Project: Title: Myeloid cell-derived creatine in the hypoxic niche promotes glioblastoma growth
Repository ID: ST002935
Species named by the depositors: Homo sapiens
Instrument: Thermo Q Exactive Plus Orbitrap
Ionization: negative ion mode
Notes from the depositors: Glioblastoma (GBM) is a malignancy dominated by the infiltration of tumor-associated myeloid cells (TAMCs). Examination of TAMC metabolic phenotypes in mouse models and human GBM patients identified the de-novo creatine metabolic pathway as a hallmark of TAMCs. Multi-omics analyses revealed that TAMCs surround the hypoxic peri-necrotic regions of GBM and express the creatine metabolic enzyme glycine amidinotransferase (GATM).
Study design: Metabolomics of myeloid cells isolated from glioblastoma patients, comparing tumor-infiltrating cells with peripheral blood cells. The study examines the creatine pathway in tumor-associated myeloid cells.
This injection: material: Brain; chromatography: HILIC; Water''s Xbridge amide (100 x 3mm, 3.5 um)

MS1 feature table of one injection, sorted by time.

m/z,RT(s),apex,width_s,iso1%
81.810,184,3.2e6,10,-
75.810,186,2.9e6,10,-
399.221,188,2.1e6,12,-
165.019,190,3.3e6,17,-
164.900,194,3.1e6,6,-
381.202,194,2.8e6,10,-
354.301,196,2.9e6,10,-
146.908,196,1.5e6,10,-
105.960,196,8.9e5,29,-
168.952,198,3.1e6,8,-
132.868,198,2.9e6,8,-
433.221,198,2.8e6,8,-
362.941,198,2.7e6,6,-
457.221,198,2.5e6,8,-
112.989,198,2.3e6,10,-
152.978,198,1.9e6,8,-
191.968,198,1.8e6,8,-
400.909,198,1.6e6,6,-
223.798,198,1.4e6,6,-
151.040,198,1.3e6,8,-
221.800,198,1.3e6,6,-
417.205,198,1.1e6,8,-
113.017,198,9.4e5,8,-
154.974,198,7.8e5,10,-
277.181,198,7.1e5,20,-
186.918,198,6.8e5,8,-
125.900,198,5.1e5,10,-
210.963,200,3.1e6,12,-
378.918,200,3.0e6,8,-
285.031,200,2.9e6,10,-
134.865,200,1.8e6,8,-
194.989,200,1.1e6,14,-
221.155,200,1.1e6,8,-
471.177,200,8.7e5,8,-
136.863,200,8.6e5,8,-
639.465,200,7.7e5,8,-
181.072,200,7.7e5,14,-
333.220,200,7.3e5,10,-
453.250,200,6.3e5,12,-
301.181,200,5.9e5,12,-
224.803,202,1.8e6,10,-
226.801,202,1.5e6,8,-
249.150,202,8.8e5,8,-
331.205,204,2.6e6,8,-
360.226,204,2.3e6,10,-
409.221,204,2.1e6,8,-
316.739,204,1.4e6,8,-
305.212,204,1.3e6,10,-
395.200,204,1.2e6,8,-
393.205,204,9.9e5,6,-
360.715,204,9.7e5,12,-
362.714,204,8.8e5,12,-
333.201,204,8.6e5,8,-
447.177,204,7.0e5,6,-
283.228,204,5.8e5,10,-
397.197,204,4.0e5,10,-
285.243,204,3.1e5,12,-
326.270,206,2.7e6,6,-
384.255,206,2.7e6,8,-
174.056,206,2.0e6,6,-
179.038,206,1.2e6,120,-
307.204,206,7.2e5,6,-
385.221,206,4.1e5,8,-
118.005,206,3.8e5,35,-
114.056,208,2.9e6,74,-
634.317,208,2.0e6,8,-
168.030,208,1.2e6,8,-
181.077,208,1.1e6,8,-
363.254,208,1.0e6,12,-
281.212,208,1.0e6,8,-
122.000,208,1.0e6,27,-
157.994,208,6.6e5,145,-
339.174,208,6.5e5,10,-
124.040,208,6.2e5,6,-
383.206,208,5.7e5,10,-
371.200,208,5.3e5,14,-
423.222,208,2.2e5,14,-
171.139,209,3.2e6,8,-
360.255,209,1.7e6,6,-
185.028,209,1.7e6,12,-
357.208,209,1.3e6,16,-
195.139,209,1.2e6,8,-
475.232,209,1.1e6,10,-
257.212,209,8.0e5,12,-
382.296,209,6.6e5,6,-
255.197,209,5.5e5,20,-
307.176,209,5.2e5,6,-
327.253,209,4.1e5,23,-
416.281,209,3.8e5,10,-
65.998,209,2.2e5,12,-
107.996,209,1.8e5,18,-
380.281,211,1.8e6,8,-
269.139,211,1.7e6,10,-
338.270,211,1.5e6,6,-
125.900,211,5.6e5,16,-
451.231,211,5.2e5,8,-
129.039,211,3.2e5,33,-
414.265,213,3.0e6,8,-
356.281,213,2.3e6,10,13
407.169,213,1.4e6,8,-
338.242,213,1.3e6,14,-
373.215,213,1.2e6,14,-
265.181,213,1.0e6,14,-
309.171,213,8.3e5,8,-
398.219,213,7.9e5,12,-
199.061,213,5.6e5,8,-
155.071,213,4.3e5,14,-
341.172,213,3.8e5,8,-
245.103,213,3.4e5,12,-
208.935,213,2.3e5,10,-
137.024,215,3.3e6,10,-
390.265,215,1.9e6,8,-
328.249,215,1.8e6,8,-
172.040,215,1.5e6,12,-
347.200,215,1.1e6,8,-
190.051,215,1.0e6,8,-
209.990,215,7.7e5,8,-
171.066,215,2.6e5,18,-
169.123,217,1.5e6,8,-
227.165,217,6.7e5,8,-
157.051,217,6.3e5,16,-
156.998,217,2.5e5,27,-
61.988,217,1.7e5,12,-
413.210,219,3.1e6,6,-
196.995,219,3.0e6,8,-
213.006,219,2.5e6,6,-
309.207,219,1.6e6,8,-
84.951,219,1.4e6,6,-
373.202,219,1.4e6,16,23
333.207,219,1.3e6,8,-
198.041,219,8.8e5,8,-
415.207,219,8.5e5,8,-
159.066,219,6.6e5,12,-
399.213,219,6.6e5,20,-
170.046,219,6.5e5,10,-
411.194,219,6.1e5,14,-
301.051,219,5.8e5,8,-
445.200,219,5.2e5,14,-
145.051,219,4.3e5,12,-
259.110,219,2.6e5,16,-
301.238,221,3.2e6,8,-
265.075,221,3.2e6,8,-
211.134,221,2.0e6,8,-
319.192,221,1.7e6,10,-
229.181,221,1.4e6,14,-
229.145,221,1.4e6,10,-
201.150,221,1.2e6,12,-
349.202,221,1.1e6,12,-
381.265,221,1.1e6,8,-
249.149,221,1.1e6,6,-
191.056,221,9.0e5,10,-
187.036,221,7.5e5,10,-
283.192,221,7.5e5,8,-
295.192,221,5.6e5,8,-
131.091,221,4.9e5,41,-
183.066,221,4.0e5,8,-
251.059,221,3.6e5,12,-
321.207,221,3.6e5,10,-
215.015,221,3.4e5,18,-
469.245,221,2.3e5,12,-
285.207,223,2.3e6,8,-
355.250,223,1.8e6,8,-
287.223,223,1.8e6,8,-
391.213,223,1.8e6,12,26
327.218,223,1.3e6,10,22
199.134,223,1.3e6,8,-
168.067,223,8.5e5,12,-
357.265,223,6.8e5,12,-
459.179,223,6.3e5,12,-
325.202,223,5.7e5,12,-
207.103,223,5.6e5,10,-
367.213,223,5.2e5,14,-
130.051,223,5.0e5,14,-
405.192,223,4.9e5,10,-
435.180,223,4.7e5,8,-
197.118,223,4.3e5,14,-
219.102,223,4.2e5,14,-
92.034,223,2.0e5,18,-
612.333,225,3.0e6,6,41
365.210,225,2.5e6,8,-
182.046,225,1.9e6,12,-
389.210,225,1.5e6,10,23
129.092,225,1.4e6,6,-
185.118,225,1.3e6,10,-
69.597,225,1.2e6,6,-
421.164,225,1.2e6,6,-
568.364,225,1.2e6,6,-
395.244,225,8.1e5,12,-
335.187,225,7.4e5,10,-
227.129,225,6.8e5,12,-
389.198,225,6.6e5,12,-
331.249,225,6.3e5,6,-
407.208,225,6.0e5,12,-
257.176,225,5.9e5,6,-
339.218,225,4.4e5,8,-
409.223,225,4.2e5,22,-
188.951,225,3.1e5,6,-
165.022,225,2.6e5,25,-
149.061,227,2.3e6,10,-
369.229,227,2.2e6,12,18
